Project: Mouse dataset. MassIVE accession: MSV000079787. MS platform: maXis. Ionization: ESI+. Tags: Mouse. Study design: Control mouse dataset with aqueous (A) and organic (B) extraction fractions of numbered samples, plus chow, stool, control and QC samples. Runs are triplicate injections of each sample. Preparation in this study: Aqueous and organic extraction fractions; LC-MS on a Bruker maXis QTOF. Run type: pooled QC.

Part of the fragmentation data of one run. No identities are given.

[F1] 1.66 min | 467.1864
467.1858 100
449.1776 13
335.6804 9
301.0418 9
281.0431 9
244.0423 10
241.0853 9
239.1037 15
229.0756 10
218.0776 9
216.1129 10
212.0942 9
185.1003 13
169.0616 9
159.0801 15
156.9918 8
136.0713 12
129.1031 9

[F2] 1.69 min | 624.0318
624.0349 3
622.0283 100
558.0152 5
541.0057 2
540.0052 15
477.9872 5
475.9924 4
457.9759 1
455.9862 3
415.9722 2
413.9762 3
393.9692 3
351.9597 1
333.9485 1
331.9541 2
289.9426 1
269.9354 1
125.9893 1

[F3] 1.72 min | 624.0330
624.0342 3
622.0281 100
558.0157 4
541.0063 2
540.0046 11
477.9885 5
475.9909 3
455.9847 3
415.9733 2
413.9761 2
393.9712 4
351.9599 2
331.9536 2
289.9409 1

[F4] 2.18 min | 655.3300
655.3325 100
639.3120 13
626.3046 12
622.0302 23
547.7000 11
494.2906 15
493.2722 18
486.1016 12
465.9653 12
450.2381 11
447.0816 16
412.1994 10
369.1968 13
290.1408 11
265.0832 17
229.1571 10
199.1113 12
129.0964 11

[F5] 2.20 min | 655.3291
655.3304 100
636.1863 11
622.0269 27
495.2866 12
494.2775 12
493.2759 11
476.2642 18
452.1666 13
340.0263 11
322.1422 12
280.0930 11
267.0944 14
265.0909 32
227.1039 15
213.0866 13
159.0793 11
155.1253 12
110.1012 11

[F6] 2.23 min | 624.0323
624.0326 2
622.0287 100
558.0132 4
541.0074 2
540.0047 13
477.9883 5
475.9919 3
455.9861 3
415.9698 2
413.9762 1
393.9691 4
351.9587 1
333.9511 1
331.9518 2

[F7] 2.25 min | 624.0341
624.0317 3
622.0287 100
558.0143 5
541.0070 2
540.0045 12
477.9884 6
475.9934 3
455.9881 4
415.9704 2
413.9779 2
393.9690 4
351.9605 2
331.9539 2
289.9435 1
269.9388 1

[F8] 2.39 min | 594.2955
574.3035 46
573.2978 100
545.1317 20
362.1967 27
270.1036 28
261.1575 23
225.1316 21
216.0924 24
213.0836 21
212.1035 39
186.1208 32
181.0434 25
171.0821 25
169.0924 25
159.0742 24
129.1037 21
127.0813 24
102.0534 37

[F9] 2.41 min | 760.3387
760.3392 100
752.3432 20
607.2733 21
563.1873 21
454.2285 19
437.2118 20
400.1801 20
377.1963 34
353.1359 21
327.1710 22
249.1047 37
248.1228 22
230.1475 27
213.0860 50
196.0610 20
186.0938 22
185.0939 28
129.1028 25

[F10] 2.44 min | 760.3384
760.3422 81
752.3615 26
752.3187 36
751.3276 26
669.3105 21
607.2875 20
478.2503 23
454.2280 47
377.2010 37
359.1846 27
326.1705 43
249.1097 42
230.1505 36
213.0850 100
196.0641 32
185.0915 77
183.1496 25
129.0995 58

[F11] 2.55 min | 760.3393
760.3441 100
751.8303 21
751.3336 13
568.2667 19
478.2458 18
454.2260 25
377.1995 25
339.2056 12
326.1694 39
308.1600 20
249.1082 24
243.1095 13
230.1486 28
213.0859 78
185.0915 55
183.1474 27
148.0584 23
129.1014 45

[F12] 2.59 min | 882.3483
882.3444 88
777.3053 23
690.2605 15
648.2451 11
633.2525 19
477.2026 17
476.1960 100
458.1747 27
456.1679 14
407.1491 26
399.1557 13
371.1562 13
361.1578 14
353.1339 12
270.1122 12
265.1359 12
227.0988 25
203.0993 13

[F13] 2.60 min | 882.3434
882.3370 53
822.3284 8
777.3068 9
648.2429 15
477.1944 28
476.1958 100
458.1891 23
456.1720 9
343.1610 9
301.1516 7
284.1234 22
263.1422 7
242.1079 8
235.1037 16
227.0999 16
207.1110 15
199.1107 9
131.1169 9

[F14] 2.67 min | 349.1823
349.1825 100
254.0831 20
251.1606 14
246.1550 15
245.0384 12
216.1394 15
192.1247 12
185.0902 16
168.0836 23
163.0414 12
157.0925 16
147.0427 12
142.1170 14
130.0840 16
130.0600 14
120.0802 14
116.0649 15
110.0708 14

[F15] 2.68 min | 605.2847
588.2794 40
532.2200 29
510.1862 29
452.2216 26
430.1923 28
396.1921 30
316.1761 27
283.1319 35
254.0960 26
237.1358 30
231.0953 27
226.1180 62
212.1042 31
194.0950 35
189.0829 31
168.1135 29
129.1015 100
102.0536 26

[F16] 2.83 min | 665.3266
622.0281 100
412.2016 28
370.1686 28
352.1554 25
330.1324 50
300.1637 24
288.1296 25
254.1058 26
241.0785 45
240.1333 53
226.1161 34
186.1221 30
186.0781 24
169.0979 49
155.0814 78
141.1027 31
129.1020 35
127.0860 29

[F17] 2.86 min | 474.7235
268.1425 26
213.0834 26
208.1036 32
203.0973 26
187.1395 51
173.1292 33
171.1085 36
171.0762 31
167.0806 37
159.0848 29
155.0816 31
136.0763 34
129.1012 100
116.0662 26
115.0840 25
112.0842 31
110.0685 44
96.0440 26

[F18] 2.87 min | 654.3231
652.2864 100
651.3025 27
625.3385 42
581.2501 28
554.3069 42
546.2477 30
390.2095 38
362.1965 34
361.6967 37
331.1588 26
329.1924 26
272.1627 31
254.1182 28
226.1193 34
203.1018 37
191.0883 30
155.0825 54
129.1016 48

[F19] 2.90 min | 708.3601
585.3063 21
571.2988 30
492.2971 22
442.2271 34
442.1855 27
413.1685 29
345.1758 25
342.1296 56
298.1372 36
240.1310 26
217.0816 40
213.0876 21
195.1158 22
195.0745 29
183.1476 42
169.0977 21
141.1008 28
129.1008 100

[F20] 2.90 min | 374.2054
243.0869 73
229.1537 33
202.1211 20
200.0785 24
186.1242 38
175.1164 24
174.0566 25
173.1283 65
155.0835 21
146.0622 44
143.1151 22
130.0849 29
130.0479 28
129.1005 100
120.0790 44
110.0686 38
104.0510 31
98.0585 21

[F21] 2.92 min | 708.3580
708.3530 18
625.2904 15
585.3073 26
480.2441 15
471.7296 20
345.1768 17
342.1289 30
313.1848 28
240.1340 31
231.0994 20
217.0811 20
212.1005 15
195.0752 17
187.0699 15
183.1493 27
129.1013 100
106.0479 20
102.0545 16

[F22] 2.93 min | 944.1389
944.1480 100
942.3987 41
909.4757 22
901.4418 15
822.3216 15
586.3110 19
585.8068 21
585.3074 20
514.2662 18
480.2309 15
387.1977 20
326.1770 15
325.1929 19
227.1040 15
226.1153 15
215.1369 15
213.0872 21
129.1028 44

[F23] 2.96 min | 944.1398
938.7758 67
938.4453 70
908.8122 70
865.9075 84
854.3708 69
773.3992 70
729.5908 61
602.2933 65
586.3140 100
585.3160 65
570.7270 61
562.8192 72
528.7811 76
471.2384 61
415.1887 58
398.1660 64
197.1297 59
129.1004 90

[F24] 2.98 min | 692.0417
479.2569 28
471.3340 19
413.1660 40
408.2260 17
360.1359 27
342.1303 100
337.1848 17
324.1175 20
311.1681 17
259.0917 20
241.0807 33
240.1338 64
213.0859 40
212.1422 17
195.0749 16
169.0968 60
141.1008 30
129.1008 19

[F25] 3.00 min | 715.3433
715.3384 30
594.8004 64
594.2937 100
544.2795 32
527.2495 18
340.1606 28
312.1712 17
268.1283 19
243.1060 22
215.1426 18
214.1218 16
201.1242 26
200.1373 23
186.0862 26
169.0972 18
155.0765 22
129.1014 34
127.0859 31

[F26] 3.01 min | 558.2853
555.3088 26
543.2661 23
446.2726 33
240.1325 73
231.0952 34
213.0880 21
211.1393 33
203.1007 78
183.1510 30
169.1316 26
169.0965 29
141.0988 24
140.0683 38
130.0831 22
129.1006 100
129.0625 23
110.0685 22
102.0525 24

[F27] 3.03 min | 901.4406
901.4430 100
832.3938 15
831.3848 27
830.9076 15
589.2392 13
507.2747 12
464.7202 11
386.2007 11
369.1452 10
313.1840 17
258.1087 14
231.0979 38
230.1142 15
216.1330 14
203.1008 22
185.0898 16
141.0664 12
129.1015 29

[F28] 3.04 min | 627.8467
627.8408 100
574.7947 24
543.2188 24
468.1648 28
341.1441 24
287.1787 26
241.0848 27
235.1123 25
187.1074 24
185.0880 37
171.1128 34
171.0767 35
156.0691 26
153.1016 27
143.0829 39
136.0748 29
129.1001 58
110.0683 49

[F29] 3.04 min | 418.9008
409.2122 20
408.7014 21
400.1935 19
399.6935 35
361.1797 22
296.1262 20
261.1235 21
235.1190 19
226.1177 22
185.1699 19
175.1199 37
173.1298 20
171.1099 22
158.0284 22
157.1024 27
157.0962 21
143.1164 100
116.0717 28

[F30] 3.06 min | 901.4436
901.4459 100
896.1234 23
895.4375 18
832.3844 20
831.3857 56
830.8976 17
792.3984 19
738.8691 17
589.2482 23
491.2050 26
332.1435 22
313.1851 25
258.1087 33
240.1341 18
231.0957 50
203.1007 61
187.0709 18
129.1014 37

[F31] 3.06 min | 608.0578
584.2816 54
472.2285 43
279.1320 85
240.1340 56
231.0975 46
216.1353 67
213.0882 53
203.1032 92
201.1221 50
201.0810 49
183.1470 44
171.1478 51
171.0743 46
157.1002 45
130.0472 41
129.1011 100
110.0690 52
102.0536 44

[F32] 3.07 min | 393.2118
393.2097 100
312.1688 15
301.1859 17
279.1345 12
253.1598 13
204.1322 22
186.1206 16
184.0773 12
159.0920 14
158.0875 12
157.1301 13
143.1142 14
130.0908 13
129.0978 17
120.0823 15
116.0692 14
110.0679 19
102.0559 12

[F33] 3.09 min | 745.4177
745.4176 100
743.3685 10
662.2964 11
617.3710 11
595.2866 10
555.3290 10
438.1749 10
348.1965 12
253.1685 19
243.1460 10
241.0831 11
240.1321 13
216.1345 12
203.0971 12
173.1283 10
155.0815 10
147.0724 13
129.0981 15

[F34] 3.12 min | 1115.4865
1115.4790 100
1097.5605 17
984.3799 18
950.4561 19
914.4113 18
913.3342 18
912.4586 16
861.4178 16
860.3930 25
859.3721 44
858.3837 53
699.2909 16
656.2403 23
545.2107 17
541.2388 22
528.1931 24
413.1645 28
284.1266 23

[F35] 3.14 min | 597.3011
582.8005 40
582.2948 29
433.2452 22
421.2172 21
414.2437 25
379.0802 24
319.1673 36
303.1006 35
296.1542 22
244.1259 22
228.1689 22
175.1172 27
174.0566 52
155.0788 22
146.0626 32
136.0741 26
129.1016 100
110.0690 31

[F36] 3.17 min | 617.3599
617.3579 100
555.3585 10
540.0072 18
516.3068 8
498.3002 7
399.2357 17
313.1566 7
256.0899 7
254.1679 7
253.1643 20
243.1327 7
226.1233 8
225.1243 14
211.1537 12
171.0775 7
169.0966 9
155.0770 7
129.1018 9

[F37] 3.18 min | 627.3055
624.0338 30
540.3010 36
513.2860 29
450.9058 29
398.7221 33
341.1430 37
254.1176 28
244.1335 35
226.1180 33
205.1036 31
201.1228 31
177.1015 71
175.1190 56
171.0762 100
145.0489 30
143.0811 47
136.0738 33
120.0815 92

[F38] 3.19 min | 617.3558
617.3568 100
615.3492 14
555.3519 16
540.0011 16
475.9902 14
423.1900 16
399.2322 22
397.1998 14
255.0624 14
253.1677 21
243.1341 15
231.0999 15
225.1236 15
187.1425 14
185.0939 15
148.0604 13
136.0775 13
129.1021 30

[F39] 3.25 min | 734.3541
734.3510 71
609.3115 39
608.8099 76
608.3082 100
572.3063 62
559.7722 42
504.1968 50
476.2103 38
433.1614 65
415.1472 44
397.1292 46
283.1356 44
257.1194 45
203.1055 47
187.1426 47
169.1329 37
169.0965 42
129.1016 60

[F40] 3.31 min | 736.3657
644.0161 20
636.8288 33
608.8049 57
608.3090 100
595.2760 25
396.1807 19
316.1129 24
255.0643 28
227.0636 33
215.1156 20
212.1042 20
201.1219 20
199.0714 20
186.0863 21
171.0788 37
155.0826 62
129.1013 58
127.0873 34

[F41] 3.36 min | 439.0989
437.2346 100
391.1549 20
277.0437 81
259.1514 20
244.1284 21
225.1001 20
223.0168 21
218.1496 21
201.1216 26
175.1215 19
173.0605 20
172.1174 21
136.0746 19
130.1057 40
130.0829 30
129.1009 52
120.0810 67
110.0685 39

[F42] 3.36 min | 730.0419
687.7049 52
684.3390 40
683.8467 54
655.8357 70
655.3253 62
444.2142 52
387.1492 66
384.1858 52
368.2298 40
329.1934 100
316.1130 77
309.1511 48
283.1342 47
256.1266 45
227.0658 43
226.1167 67
155.0804 47
127.0851 79

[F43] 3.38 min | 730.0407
687.3478 38
684.3362 31
655.8265 56
655.3259 60
521.7551 29
366.1694 41
329.1914 100
316.1160 89
311.2076 43
257.1291 31
255.0664 42
248.1590 35
238.1208 59
227.0648 38
226.1167 72
175.1177 33
159.0761 31
155.0817 33

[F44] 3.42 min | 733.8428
608.3074 23
439.2318 21
387.1520 44
329.1923 26
323.1683 28
318.1304 22
316.1118 100
299.1388 24
288.1158 30
258.1064 27
255.0656 30
245.0742 39
227.1001 33
227.0653 33
186.1212 27
169.0642 21
136.0710 26
110.0684 33

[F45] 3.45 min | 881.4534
881.4652 100
879.6404 29
879.4486 31
878.4131 36
611.2373 28
610.2632 29
495.3091 29
396.2151 37
385.1909 47
366.1841 29
311.2134 34
291.1602 37
263.0827 33
261.0723 37
255.0666 40
241.0846 34
226.1182 30
187.1060 35

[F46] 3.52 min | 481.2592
481.2607 100
386.1965 7
352.1098 7
292.1538 7
254.1562 8
227.1140 8
213.0850 7
209.1342 10
197.1274 7
187.1451 8
185.0927 7
146.0894 8
141.0981 9
136.0764 7
130.0480 8
129.1008 15
110.0695 13
97.0296 9

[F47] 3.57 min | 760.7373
760.7365 68
731.5033 15
712.0396 15
658.2875 13
657.3027 13
544.2094 23
415.1591 17
401.1798 12
344.1294 18
314.1497 13
275.2041 24
244.1286 38
226.1172 32
213.0854 21
209.0938 12
201.0864 12
167.0836 13
129.1015 100

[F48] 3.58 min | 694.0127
387.1470 50
365.6684 34
316.1143 77
288.1200 63
286.1009 35
245.1185 36
245.0722 39
244.1236 35
240.1299 32
227.0660 100
217.0806 55
215.1392 32
203.1051 42
201.0844 56
199.0702 39
143.1186 43
136.0729 32
129.1018 84

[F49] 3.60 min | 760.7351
760.7327 60
754.7256 15
622.2739 15
544.1971 20
415.1696 19
388.2971 15
355.1573 17
316.1533 13
275.2073 25
244.1289 41
227.1193 14
226.1175 45
213.0878 26
207.0650 15
184.0758 15
183.1212 14
129.1012 100
102.0518 21

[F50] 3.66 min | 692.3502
692.3493 93
649.3205 44
569.2944 44
414.2385 48
272.1711 71
255.1463 54
245.0780 52
244.1656 43
227.1041 53
217.0805 52
213.1237 62
201.1227 53
186.1221 45
173.1274 87
171.1079 63
155.0793 43
129.1011 100
129.0651 51

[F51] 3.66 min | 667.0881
665.3636 52
622.0337 68
551.3298 41
316.1130 68
288.1214 34
229.1189 55
227.0671 62
217.0876 36
215.1383 32
201.1205 33
189.0847 73
187.0708 66
185.0942 42
171.0786 50
157.0976 40
143.1171 47
129.1027 100
110.0684 57

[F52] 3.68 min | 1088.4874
1088.4984 100
999.4427 18
975.4426 9
858.3629 9
733.3348 9
732.3202 11
662.2245 10
657.3036 10
650.3197 10
530.1886 17
357.1793 12
355.1645 15
244.1272 14
242.1248 10
226.1161 9
207.0601 13
171.0796 10
129.1002 10

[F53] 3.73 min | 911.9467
911.9462 72
910.4188 8
903.9359 9
702.2948 11
612.3359 9
604.3665 9
486.2148 12
388.1541 13
387.1501 68
375.2271 12
316.1128 100
289.1179 9
288.1184 13
260.1978 16
245.0776 24
242.1194 9
227.0635 24
147.1108 9

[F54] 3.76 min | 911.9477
911.9440 74
719.3807 17
705.4109 18
625.2842 15
542.2688 17
503.3088 20
486.2159 15
388.1609 32
387.1485 86
316.1139 100
288.1166 18
287.1079 15
261.1235 16
260.1909 18
245.0713 23
204.0866 16
195.1101 15
129.1028 21

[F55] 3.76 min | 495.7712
352.7052 50
334.1663 37
315.1340 38
286.1845 36
283.1668 35
265.1340 43
240.1326 48
223.0730 42
220.1104 39
201.1231 46
183.1096 56
173.1279 53
158.0940 75
147.1116 42
136.0728 56
129.1012 100
129.0625 65
110.0706 64

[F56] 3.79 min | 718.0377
718.0358 45
603.4171 7
544.2052 10
415.1615 10
344.1268 11
332.1281 7
260.1966 11
247.0740 8
244.1282 29
240.1339 14
226.1180 26
213.0862 22
203.0836 9
186.0819 8
147.1118 11
130.1028 11
130.0852 8
129.1015 100

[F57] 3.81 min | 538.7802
344.1285 9
260.1965 12
244.1280 23
240.1336 17
226.1175 22
216.1355 14
215.1384 20
213.0857 25
209.0918 9
201.0852 8
197.1276 7
173.0914 9
147.1124 10
130.0873 10
129.1016 100
120.0803 8
104.0516 10
102.0535 15

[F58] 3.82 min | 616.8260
616.8260 70
590.3644 67
375.2370 52
346.1235 78
302.1228 43
284.1217 47
245.0733 62
227.1081 48
217.0795 100
213.0853 44
199.0710 79
175.1165 48
171.0743 50
158.0904 43
143.1161 69
130.0857 44
129.1015 70
120.0785 43

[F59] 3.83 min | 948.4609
948.4706 21
486.2175 19
388.1507 16
387.1497 95
341.1467 10
317.1165 22
316.1126 100
302.1563 11
301.1508 17
288.1214 29
258.1081 15
246.0767 13
245.0791 25
227.0650 54
217.0831 15
187.0694 10
143.1164 10
133.0612 15

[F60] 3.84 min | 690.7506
690.7462 58
676.7446 36
653.2382 37
284.1375 45
257.1459 40
233.0396 38
227.0995 41
212.0995 60
201.1203 39
199.0501 45
171.1113 47
169.0970 42
163.0699 47
159.0926 44
143.1156 38
130.0652 100
129.1024 61
112.0857 40

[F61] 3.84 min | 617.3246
617.3278 49
590.3627 47
558.0085 42
540.0014 50
375.2464 42
346.1199 88
343.1988 44
312.1160 43
256.1193 53
217.0762 77
181.0506 70
175.1192 45
173.0906 58
171.1115 43
166.0572 42
155.0814 52
129.1018 100
120.0801 55

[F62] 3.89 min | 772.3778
772.3762 86
667.2834 28
629.8348 78
629.3307 98
572.3121 100
384.1540 25
316.1116 25
287.0971 32
270.1083 38
268.1261 28
230.0750 26
229.1145 32
187.1430 24
183.0806 27
175.1192 33
173.1253 36
147.1151 24
129.1020 27

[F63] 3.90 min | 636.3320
636.3375 100
471.2547 54
384.2225 47
358.1711 54
354.1769 49
341.1674 42
330.1791 76
312.1634 36
301.1480 53
273.1562 38
259.1004 62
228.1373 41
223.1075 35
214.1176 35
202.0807 39
175.1161 35
159.0945 44
129.1003 52

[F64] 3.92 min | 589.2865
570.2632 28
569.2592 46
549.2648 32
530.1895 41
346.2446 47
315.1642 26
271.0642 25
254.1466 23
244.1275 60
243.1321 30
226.1181 88
218.1467 44
215.1348 24
213.0876 43
207.1112 41
157.0962 25
129.1012 100
120.0796 44

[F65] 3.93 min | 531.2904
468.2481 37
358.1783 37
341.1422 43
327.0124 46
319.1705 42
319.1423 35
271.0596 37
255.1402 35
245.0939 65
217.1008 40
201.1212 53
172.1143 53
167.0696 45
146.0621 51
143.1183 47
129.1010 68
120.0802 100
110.0710 70

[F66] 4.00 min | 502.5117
444.2307 4
260.1942 4
257.0704 6
256.0665 16
255.0644 100
244.1281 7
226.1175 12
213.0854 6
209.0924 6
207.1120 8
200.1371 4
157.1342 4
155.1173 3
147.1148 4
130.0575 4
129.1008 17
120.0793 17
114.0561 3

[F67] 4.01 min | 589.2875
462.2782 25
298.1759 25
249.1205 24
244.1293 35
237.1416 37
226.1178 29
217.1357 25
213.0851 33
201.0849 27
197.1273 35
173.1254 26
159.0889 32
155.0815 28
145.0929 38
133.0571 37
129.1010 100
120.0836 25
120.0416 24

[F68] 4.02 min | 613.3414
586.3298 32
585.3229 89
470.3008 34
455.2530 33
342.2144 34
325.1871 42
280.1685 42
251.1027 36
213.0908 34
212.1043 47
207.0669 81
189.1222 56
175.0420 34
173.1286 34
171.1171 36
155.0809 33
147.0448 33
129.1023 100

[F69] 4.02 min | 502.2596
322.2009 7
256.0674 23
255.0650 100
244.1268 9
235.1121 7
226.1163 16
213.0882 8
209.0888 12
207.1124 8
187.1085 7
178.0585 10
177.0540 14
173.0915 7
159.0732 8
145.0271 7
129.1010 32
127.0838 9
120.0791 12

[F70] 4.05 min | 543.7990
298.1755 24
255.1451 24
243.1280 24
235.1116 37
233.1482 21
227.1005 25
226.1509 24
215.1332 24
201.0903 23
185.0917 48
183.1476 29
181.0571 26
173.1283 27
157.0973 100
147.0692 22
129.1022 56
120.0792 33
110.0715 23

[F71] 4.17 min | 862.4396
862.4429 100
842.4797 5
839.5322 5
751.3637 5
669.3782 5
373.1423 5
358.1641 5
302.1448 7
293.1072 5
271.0574 7
255.0597 8
227.1076 5
215.1418 5
201.1260 5
138.0653 6
136.0728 5
129.1010 6
129.0632 5

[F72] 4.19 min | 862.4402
862.4462 100
743.3743 9
644.3063 8
549.2582 10
532.2701 7
456.2496 8
413.1785 9
358.1677 9
285.0694 14
255.0632 7
250.1148 11
230.1041 8
215.1367 11
204.0891 12
159.1086 9
130.0525 8
129.1012 16
127.0852 8

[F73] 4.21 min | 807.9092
807.9131 61
805.3282 20
749.3440 19
701.8502 26
700.8409 34
691.8256 26
636.3242 22
491.2670 18
408.6765 20
240.1315 19
235.0987 20
228.1365 20
215.1401 100
187.1044 30
177.0505 23
171.0737 18
129.1001 34
120.0784 30

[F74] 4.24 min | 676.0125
636.3268 29
634.8154 30
626.3053 37
529.2369 100
516.2910 29
387.1892 35
326.1679 69
251.1479 60
244.0921 32
233.1472 68
226.1543 35
223.1533 93
215.1378 35
183.1481 58
171.1132 29
132.0993 30
129.1014 55
110.0697 65
